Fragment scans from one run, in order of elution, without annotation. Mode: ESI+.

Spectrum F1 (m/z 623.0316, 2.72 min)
540.0074:100 623.0322:93 477.9863:40 558.0199:35 475.9942:25 393.9698:23 455.9856:18 415.9743:17 541.0102:14 331.9566:13 413.9763:13 351.9601:9 457.9855:8 291.9397:7 333.9492:6 289.9449:6 373.9630:5 478.9879:5

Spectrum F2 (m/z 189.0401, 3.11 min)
169.0372:100 167.0592:24 170.0379:13 151.0264:9 133.0160:7 132.0865:6 167.0202:5 119.0833:5 157.0596:5

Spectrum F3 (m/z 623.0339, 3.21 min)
540.0054:100 623.0343:83 477.9876:38 558.0146:32 475.9918:24 393.9702:23 455.9873:19 413.9789:18 331.9574:17 415.9714:14 541.0059:12 351.9624:11 289.9447:10 457.9814:8 353.9507:7 333.9520:7 391.9739:6 559.0215:6

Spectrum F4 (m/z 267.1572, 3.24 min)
267.1569:100 249.1407:16 250.1543:4 248.1643:3 105.0288:2 130.0041:2 136.0453:2

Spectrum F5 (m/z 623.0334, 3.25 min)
540.0043:100 623.0319:86 477.9892:37 558.0146:33 475.9954:23 393.9746:21 455.9886:19 413.9768:17 331.9560:14 415.9705:13 541.0093:10 289.9434:10 351.9557:9 457.9858:6 311.9495:6 349.9668:5 373.9664:5 333.9456:5

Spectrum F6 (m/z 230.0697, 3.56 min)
149.0615:100 105.0377:74 215.0237:49 197.0142:20 106.0414:18 216.0238:14 150.0622:13 160.9986:10 145.0178:8 149.0138:7 179.0097:6 181.0267:5 202.0238:5 166.0024:4

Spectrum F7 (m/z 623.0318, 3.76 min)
540.0066:100 623.0345:90 477.9917:33 393.9708:29 558.0143:29 475.9935:27 455.9860:24 413.9744:17 331.9536:16 541.0125:13 415.9700:11 351.9568:9 289.9460:9 291.9380:7 478.9786:6 559.0176:6 373.9642:6 353.9512:5

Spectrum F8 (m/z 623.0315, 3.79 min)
540.0059:100 623.0282:89 477.9876:42 558.0167:38 475.9964:25 393.9673:25 455.9877:21 415.9698:16 541.0114:15 331.9547:15 413.9774:14 351.9630:10 457.9865:7 478.9822:7 353.9580:6 329.9597:5 311.9460:5 289.9420:5

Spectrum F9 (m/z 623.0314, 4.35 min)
623.0328:100 540.0054:100 477.9885:39 558.0161:31 475.9956:27 393.9720:26 455.9874:22 413.9794:16 415.9756:15 331.9560:11 541.0024:10 351.9597:9 457.9885:8 289.9460:7 333.9517:6 353.9590:6 373.9663:5 274.9323:5

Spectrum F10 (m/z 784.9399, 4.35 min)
462.2669:100 538.2820:94 463.2691:35 208.0688:33 337.2536:28 498.2814:27 516.2920:25 539.2808:23 480.2777:16 520.2767:14 517.2998:13 148.0050:13 502.2621:11 464.2736:10 540.2867:9 521.2597:8 538.1757:7 413.2665:7

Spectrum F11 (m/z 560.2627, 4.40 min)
560.2633:100 554.2378:4 169.9819:3 208.0593:3 233.0836:3 105.0790:3 558.2166:3 147.9921:3 524.2598:2 365.2224:2 173.1233:2 220.1824:2 558.2490:2 517.2094:2

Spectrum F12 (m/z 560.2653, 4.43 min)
560.2624:100 261.1115:5 233.0725:4 255.2022:4 558.2539:4 271.1665:3 292.2535:3 558.1830:3 362.0992:3 463.2714:3 554.2806:3 137.9789:3 256.1407:3

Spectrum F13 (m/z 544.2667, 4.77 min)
544.2683:100 208.0622:2 542.2421:2 524.2308:2 527.2275:2 242.0152:2 272.9865:2 371.2242:2

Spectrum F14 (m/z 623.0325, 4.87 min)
540.0054:100 623.0311:100 477.9894:50 558.0158:36 455.9885:27 393.9682:27 475.9923:21 415.9743:15 331.9557:15 351.9619:13 413.9713:12 541.0099:12 457.9712:8 373.9687:7 289.9417:6 353.9547:6 478.9933:6 269.9384:6

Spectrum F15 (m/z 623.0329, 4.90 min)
623.0319:100 540.0040:97 477.9892:38 558.0188:33 475.9923:30 393.9739:26 455.9877:22 415.9685:15 413.9751:14 541.0115:14 351.9635:10 331.9529:8 289.9441:6 457.9913:6 395.9638:6 287.9508:5 559.0178:5 353.9557:5

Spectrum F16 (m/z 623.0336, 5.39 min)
540.0044:100 623.0314:93 477.9926:43 558.0179:36 475.9967:28 455.9829:23 393.9742:22 415.9742:16 289.9455:15 413.9718:15 331.9552:12 351.9627:11 541.0089:9 457.9792:7 287.9452:7 559.0237:7 292.9266:7 353.9541:6

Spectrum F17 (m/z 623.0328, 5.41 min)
540.0058:100 623.0310:87 477.9906:45 558.0165:36 393.9694:25 475.9927:25 455.9886:24 413.9784:18 331.9533:15 415.9700:13 289.9387:12 541.0054:9 351.9589:9 457.9805:8 477.9230:7 353.9558:7 287.9546:6 373.9676:6

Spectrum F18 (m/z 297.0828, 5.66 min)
283.0298:100 267.0009:52 225.0410:29 284.0334:23 268.0031:17 285.0279:17 265.0197:15 281.0548:12 227.0238:12 268.9962:9 266.0208:8 226.0467:6 283.9858:4 229.0084:4 248.9929:3 249.9816:3 282.0574:3 265.9713:2

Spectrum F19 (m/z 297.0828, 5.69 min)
283.0276:100 267.0002:38 281.0513:36 225.0443:31 285.0208:22 284.0305:21 268.0037:17 265.0225:14 227.0165:10 247.0096:7 268.9982:7 286.0290:7 282.0520:6 226.0372:6 248.9859:5 270.0019:5 213.0563:4 110.9785:4

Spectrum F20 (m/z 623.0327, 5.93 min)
540.0082:100 623.0294:88 477.9919:38 558.0200:33 393.9717:27 475.9956:23 455.9849:20 331.9561:20 415.9763:17 413.9711:15 289.9442:12 541.0114:12 125.9946:10 287.9456:9 351.9614:9 373.9616:9 457.9855:7 414.9707:6

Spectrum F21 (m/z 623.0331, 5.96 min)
540.0078:100 623.0318:92 477.9862:42 558.0151:41 475.9966:23 393.9736:22 455.9873:20 413.9744:17 415.9705:15 331.9523:14 541.0140:11 289.9424:8 395.9739:8 353.9471:7 290.9187:7 329.9490:6 309.9522:6 351.9645:6

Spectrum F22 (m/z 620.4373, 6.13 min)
540.0071:100 477.9905:54 277.2152:45 233.1886:44 558.0179:41 133.0894:28 475.9950:27 455.9829:26 393.9668:24 177.1117:19 415.9707:19 165.0933:18 121.0695:17 331.9503:16 413.9695:13 278.2217:12 147.0842:10 234.1950:8

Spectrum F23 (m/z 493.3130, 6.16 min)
493.3089:100 381.1934:5 155.0744:5 184.0671:4 111.0405:3 243.1208:2 171.0682:2 260.1105:2 127.0455:2 421.1886:2 232.0868:2 118.9985:2 157.1077:2 104.1057:2 387.2430:2

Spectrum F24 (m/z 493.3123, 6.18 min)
493.3082:100 184.0740:15 419.1770:8 357.1404:7 170.9344:5 259.1169:5 95.0531:4 171.0497:4 185.0741:4

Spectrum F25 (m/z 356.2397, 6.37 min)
177.0933:100 147.0831:37 149.0625:33 119.0897:25 178.0965:13 117.0720:2 149.0980:2 149.0225:2 129.0742:2

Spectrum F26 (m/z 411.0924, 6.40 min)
411.0927:100 227.0470:16 226.0444:10 225.0648:10 225.0408:9 301.0545:6 228.0252:5 167.0610:5 224.0699:4 302.0609:4 210.0352:3 227.0041:3 304.9883:3 303.0507:3 247.0222:3 133.0598:3 283.0440:3 357.2454:3

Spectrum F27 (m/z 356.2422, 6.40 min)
177.0934:100 147.0827:39 149.0639:30 119.0864:27 178.1000:15 150.0619:9 120.0952:6 148.0885:5 149.0335:3 177.0428:3 229.0983:3 129.0728:3 136.0494:2

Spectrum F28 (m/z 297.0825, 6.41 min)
283.0285:100 267.0055:58 225.0403:51 284.0346:36 285.0213:32 267.9911:21 265.0207:19 281.0467:17 227.0388:16 109.1063:11 226.0426:10 243.0512:9 247.0134:8 268.9902:8 267.0779:7 207.0033:6 119.0882:6 250.9325:6

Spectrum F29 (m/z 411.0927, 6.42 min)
411.0950:100 227.0470:25 301.0561:14 303.0560:13 225.0483:13 225.0301:8 226.9799:7 226.0705:6 175.0362:6 135.1203:5 168.0385:5 170.1030:5 339.2042:5 354.2209:5 226.0417:5 268.9974:5 229.0115:4 169.0547:4

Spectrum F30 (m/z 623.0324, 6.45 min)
540.0044:100 623.0345:85 477.9828:35 558.0140:34 393.9703:28 455.9869:21 475.9853:18 413.9761:18 331.9573:18 415.9701:17 541.0106:10 287.9513:8 291.9395:7 289.9411:7 269.9356:7 457.9794:7 351.9673:7 309.9516:6

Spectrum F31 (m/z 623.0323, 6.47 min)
540.0059:100 623.0342:83 477.9877:48 558.0210:33 393.9736:25 455.9931:24 475.9903:19 415.9767:16 413.9733:14 541.0098:12 331.9548:12 353.9608:9 289.9444:8 351.9614:8 539.9049:7 457.9882:7 373.9688:6 287.9495:6

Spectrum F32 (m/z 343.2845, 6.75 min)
184.0760:100 264.2668:43 327.0774:28 264.2204:15 265.2699:14 184.0254:7 256.2704:7 251.0538:7 329.0777:6 153.0695:5 265.2286:5 98.0932:5 185.0700:5

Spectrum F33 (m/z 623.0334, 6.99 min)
540.0071:100 623.0320:73 477.9865:40 558.0214:32 393.9714:25 475.9926:24 415.9733:18 455.9850:16 413.9729:15 331.9544:12 541.0175:11 351.9616:7 371.9631:7 269.9402:6 457.9802:6 289.9418:6 329.9578:6 291.9424:5

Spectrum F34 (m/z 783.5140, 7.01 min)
184.0780:100 666.4808:58 542.4795:45 725.5582:33 667.4930:29 726.5409:16 666.3826:14 543.4874:13 146.9763:12 666.4222:9 337.0991:8 385.8053:7 542.3667:7 264.2682:7 542.4158:7 163.1573:6 520.5065:6 453.1090:5

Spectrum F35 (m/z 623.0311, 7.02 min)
623.0349:100 540.0038:89 477.9893:39 558.0169:31 475.9916:27 393.9622:22 455.9836:22 415.9677:14 331.9566:13 413.9728:12 351.9616:11 540.9960:10 291.9355:7 457.9750:6 373.9633:6 289.9405:6 204.9757:6 493.9975:5

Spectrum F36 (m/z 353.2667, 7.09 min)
184.0750:100 264.2701:55 265.2757:15 125.0036:14 185.0825:7 184.0270:2

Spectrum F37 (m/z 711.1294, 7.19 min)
711.1259:100 184.0745:19 666.4827:6 325.1964:4 184.0410:3 535.9781:3 542.4751:3 225.0403:3 247.0054:3 185.0776:3 418.9924:3 164.9321:3 141.0665:3

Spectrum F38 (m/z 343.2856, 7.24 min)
184.0737:100 264.2686:68 327.0782:11 265.2704:7 264.2231:7 265.2264:5 256.2647:4 285.0565:4 327.0094:4 341.3025:4 184.0300:3

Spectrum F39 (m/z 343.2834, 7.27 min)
184.0740:100 264.2680:66 327.0772:13 265.2710:11 328.0830:9 185.0796:9 256.2662:8 264.1907:6 125.0042:5 105.0375:4 107.0881:4

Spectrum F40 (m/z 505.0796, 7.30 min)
418.9894:100 167.0570:40 420.0035:32 400.9897:25 420.9869:20 402.9726:15 419.9659:13 418.9290:13 264.2683:10 344.9730:9 401.9875:9 403.9754:9 149.0538:7 421.9921:6 404.9488:6 420.9503:6 269.9747:6 402.8988:5

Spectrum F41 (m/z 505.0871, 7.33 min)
418.9922:100 167.0568:51 400.9871:25 419.9951:22 420.9907:19 402.9792:14 402.9494:13 401.9874:10 149.0477:8 420.9534:7 344.9758:7 168.0565:6 403.9678:5 402.9000:4 167.0206:4 403.9256:4 404.9681:3 421.9896:3

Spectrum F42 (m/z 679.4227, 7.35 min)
679.4235:100 184.0727:22 135.0077:7 216.9253:6 624.4027:5 677.4094:5

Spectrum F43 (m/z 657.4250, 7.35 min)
267.1250:100 323.1842:98 415.1731:36 268.1292:24 324.1928:19 471.2283:18 163.1190:15 527.2997:13 324.1720:9 149.0636:9 219.1700:9 150.0524:8 259.1537:8 164.1271:7 95.0916:7 205.1222:6 433.1724:6 527.2133:6

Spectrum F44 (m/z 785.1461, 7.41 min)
184.0758:100 785.1409:24 542.4939:18 666.4814:15 725.5369:10 667.4921:9 726.5667:6 185.0825:4 543.5021:4 146.9836:4 204.0682:4 545.0837:3 666.4018:3 542.3799:3 164.9967:3 225.0388:3 543.4562:3 192.0645:2

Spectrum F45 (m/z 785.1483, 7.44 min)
184.0757:100 542.4840:15 785.1507:14 725.5510:13 666.4897:9 185.0770:7 666.4390:7 667.4721:6 184.0265:5 726.5475:5 725.4825:4 783.2106:3 543.4872:3 727.5483:3 502.5022:3 782.5988:3 264.2631:3 146.9837:3

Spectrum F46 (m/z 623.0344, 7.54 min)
540.0068:100 623.0284:96 477.9904:46 475.9915:31 393.9731:30 558.0081:29 455.9925:28 413.9754:19 541.0123:17 415.9726:17 331.9600:12 559.0181:11 373.9640:10 395.9719:10 290.9237:9 287.9457:9 329.9632:9 289.9427:9

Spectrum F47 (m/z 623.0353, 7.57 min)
540.0070:100 623.0313:97 477.9911:38 558.0135:38 475.9947:23 393.9731:22 413.9784:20 455.9810:18 415.9767:17 541.0165:12 331.9534:12 621.1038:10 457.9839:10 351.9590:8 353.9524:7 352.9468:7 620.0916:7 329.9506:6

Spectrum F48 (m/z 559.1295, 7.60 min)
559.1314:100 225.0400:4 300.0459:3 356.0566:3 557.1754:3 227.0382:3 287.0171:3 286.9922:3 285.0140:2 305.0205:2 360.0568:2 136.1016:2 301.0585:2 545.3661:2 236.1337:2 216.9854:2 299.0695:2 305.0484:2

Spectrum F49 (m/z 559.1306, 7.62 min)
559.1288:100 301.0593:5 225.0497:3 357.0735:3 226.0470:2 287.0087:2 227.0535:2 223.0535:2 285.0103:2 299.0600:1 358.0688:1 267.9933:1 225.0197:1 224.0602:1 167.0695:1 356.0782:1 344.9784:1 355.0598:1

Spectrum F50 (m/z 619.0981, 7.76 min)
540.0036:100 619.0958:99 477.9896:51 558.0074:34 475.9910:34 393.9734:23 415.9665:16 456.0012:13 475.9569:12 455.9675:11 413.9828:11 617.1496:11 413.9623:9 539.9187:9 351.9744:8 353.9588:8 289.9499:8 354.9401:8

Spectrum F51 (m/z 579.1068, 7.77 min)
167.0579:100 149.0456:20 418.9939:20 239.0959:19 299.0630:17 475.0041:16 359.0265:12 419.9886:8 476.0038:8 168.0573:7 493.0033:7 360.0081:6 420.9902:6 264.2787:6 221.0869:5 400.9877:5 147.0656:5 341.0033:5

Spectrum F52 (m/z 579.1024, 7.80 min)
167.0591:100 474.9966:17 299.0654:15 418.9884:11 169.0661:9 225.0395:9 264.2755:9 420.9957:8 282.2827:8 149.0357:8 342.9947:7 168.0689:7 360.0178:6 282.2581:6 359.0241:6 419.9478:6 292.1118:6 239.0993:6

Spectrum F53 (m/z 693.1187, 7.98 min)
693.1185:100 417.0351:7 184.8853:6 223.0587:5 184.0685:5 226.9249:5 226.9582:4 325.1658:4 488.3907:4

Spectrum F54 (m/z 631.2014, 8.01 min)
631.1990:100 510.1735:14 509.1696:11 135.0085:8 163.0512:7 549.2242:6 184.0738:6 573.1717:5

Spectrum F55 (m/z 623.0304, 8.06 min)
540.0038:100 623.0305:83 558.0150:35 477.9902:34 455.9886:25 393.9684:22 475.9935:21 331.9572:18 415.9654:16 413.9760:11 541.0024:9 274.9323:8 351.9622:8 289.9489:8 353.9588:7 559.0247:7 457.9845:7 125.9957:6

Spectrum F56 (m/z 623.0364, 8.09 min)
540.0075:100 623.0323:91 477.9882:37 558.0148:34 393.9703:29 475.9913:23 331.9516:23 541.0127:19 455.9935:18 415.9698:18 478.9845:15 413.9747:14 351.9539:13 353.9579:12 289.9331:12 539.8781:10 287.9474:10 457.9854:8

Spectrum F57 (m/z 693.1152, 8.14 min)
693.1144:100 691.1740:19 569.1313:4 296.3425:3 633.1506:2 420.9962:2 286.0379:2 480.9536:2 570.1470:2 691.4894:2 419.0017:1 685.4050:1 133.9941:1

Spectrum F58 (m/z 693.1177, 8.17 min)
693.1182:100 691.1710:48 216.9227:10 226.9506:8 571.1332:6 210.1175:5 158.9617:5 184.0549:5 346.7960:5 691.0829:5 375.8907:5 211.0248:4

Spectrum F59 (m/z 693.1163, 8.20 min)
693.1168:100 691.1677:7 226.9518:4 691.0989:3 169.0555:2 184.8896:2 225.0487:2 239.0803:2 135.0046:2 297.2064:1 689.6520:1 265.2038:1

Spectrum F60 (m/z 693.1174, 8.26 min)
693.1198:100 360.3223:11 691.1764:10 691.1364:7 226.9487:4 236.9301:4 690.5200:4 691.5089:4 360.2835:3 419.0118:3 301.0607:3 200.9497:3 691.4048:3 218.9197:3 691.0378:3 216.9291:3 315.0132:3 382.8691:3

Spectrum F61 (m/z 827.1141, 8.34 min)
184.0750:100 827.1022:30 640.6047:17 305.9824:15 226.9541:11 640.5622:9 764.5950:9 200.9395:8 823.5366:8 216.9329:7 825.1558:7 646.5438:7 135.0140:7 135.1221:6 308.9651:6 269.8203:6 632.5782:5

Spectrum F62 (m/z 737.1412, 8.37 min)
184.0730:100 737.1360:25 226.9511:16 185.0798:12 296.3251:11 200.9530:10 680.5084:9 264.2675:7 166.0565:6 735.4951:6 186.0832:5 339.9519:5 106.9513:5 558.7520:5 361.0307:5 310.2675:5 341.3013:5

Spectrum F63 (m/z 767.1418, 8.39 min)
767.1349:100 184.0779:18 282.2798:8 264.2664:7 226.9469:6 765.4921:5 184.8866:4 186.0501:4 204.0934:4 765.2313:4 264.2302:4 146.9892:3 124.9368:3 380.9631:3 765.1824:3 221.0844:3 240.8563:3 419.0017:3

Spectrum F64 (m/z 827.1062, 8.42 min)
184.0764:100 827.1086:30 305.9738:14 764.5933:12 264.2774:9 765.5944:9 640.6005:8 146.9922:8 306.9784:7 185.0746:7 104.1123:6 641.6096:5 270.9734:5 825.1524:5 391.3073:5 146.9727:5 157.1372:5 194.9835:4

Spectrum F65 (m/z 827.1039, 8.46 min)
184.0744:100 827.0993:25 305.9843:15 264.2718:12 764.5905:8 226.9359:7 765.5998:7 640.5910:7 185.0869:5 243.2049:5 305.9281:5 184.0330:5 216.9399:5 642.5891:5 640.5493:4 641.5862:4 429.3371:4 494.1067:4

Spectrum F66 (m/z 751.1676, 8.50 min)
751.1645:100 184.0755:66 146.9875:15 185.0762:12 570.5242:12 694.5270:10 337.1045:10 570.4462:8 218.9197:7 570.4752:7 201.1380:7 694.4525:7 695.4850:7 274.0946:6 421.3055:6 748.0125:6 243.8290:6 359.0162:6

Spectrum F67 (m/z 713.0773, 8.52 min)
710.1652:100 711.1624:46 709.1757:34 167.0588:31 184.0760:25 149.0463:9 158.9682:8 419.9935:8 609.9962:8 610.9545:7 535.9747:6 219.1844:6 475.0260:6 608.9883:6 132.9834:6 373.2127:5 439.1567:5 346.7906:5

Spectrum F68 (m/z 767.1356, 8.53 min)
767.1398:100 765.1891:22 184.0787:11 226.9500:5 707.1750:5 765.0315:4 200.9566:4 158.9726:3 146.9832:3 421.0044:3 709.1423:2 242.8544:2 232.9155:2 419.9079:2 708.1567:2 708.5129:2 710.1880:2 489.0475:2

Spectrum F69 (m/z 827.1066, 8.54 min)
827.1133:100 184.0766:59 305.9761:16 135.0073:11 767.1332:10 640.5967:9 226.9494:9 246.9061:7 641.6078:7 158.9657:7 628.9751:6 437.2247:6 146.9877:6 388.8381:6 824.6207:6 389.2937:6 825.1559:6 264.2652:6

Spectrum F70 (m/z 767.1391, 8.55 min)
767.1348:100 765.1900:16 184.0736:8 226.9516:6 264.2679:5 200.9572:4 420.0054:4 584.5364:3 477.0078:3 326.9087:3 265.2610:3 763.7133:3 204.0956:2 264.2479:2 186.0790:2 708.5151:2 420.9982:2 627.5331:2

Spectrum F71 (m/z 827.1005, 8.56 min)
827.1028:100 184.0762:64 641.6051:8 265.2730:8 294.9346:7 825.1689:7 146.9872:6 659.6086:6 825.0964:6 184.8911:6 305.9816:5 185.0673:5 285.0109:5 299.0381:5 765.5990:5 184.0270:4 434.0459:4 488.7757:4

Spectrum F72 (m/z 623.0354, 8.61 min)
540.0054:100 623.0334:85 477.9843:36 558.0238:34 393.9675:28 455.9812:24 475.9875:24 415.9706:22 413.9776:19 331.9479:18 351.9616:13 289.9460:12 290.9281:11 204.9765:10 541.0060:10 353.9554:10 291.9327:9 478.9894:8

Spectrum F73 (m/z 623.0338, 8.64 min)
623.0269:100 540.0063:88 477.9881:47 475.9966:37 558.0233:23 413.9785:20 455.9905:20 393.9780:18 331.9576:18 541.0097:16 289.9492:14 353.9618:10 457.9727:10 477.9156:9 415.9709:9 269.9350:9 479.0024:9 351.9627:9

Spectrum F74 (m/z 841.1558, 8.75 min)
841.1534:100 184.0717:25 200.9498:15 226.9509:14 305.9878:9 146.9881:9 158.9664:8 264.2691:7 264.2361:7 780.6061:7 778.5724:6 424.7708:6 654.6180:6 655.5732:6 184.8902:5 226.9180:5 572.7368:5 653.5824:5

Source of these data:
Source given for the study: animalia
Instrument: maXis
Preparation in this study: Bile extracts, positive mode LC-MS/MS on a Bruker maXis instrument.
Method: positive mode LC-MS/MS, maXis
Material: bile
Dataset: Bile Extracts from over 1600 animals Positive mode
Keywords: Bile Acids, Animals, Bile Salts
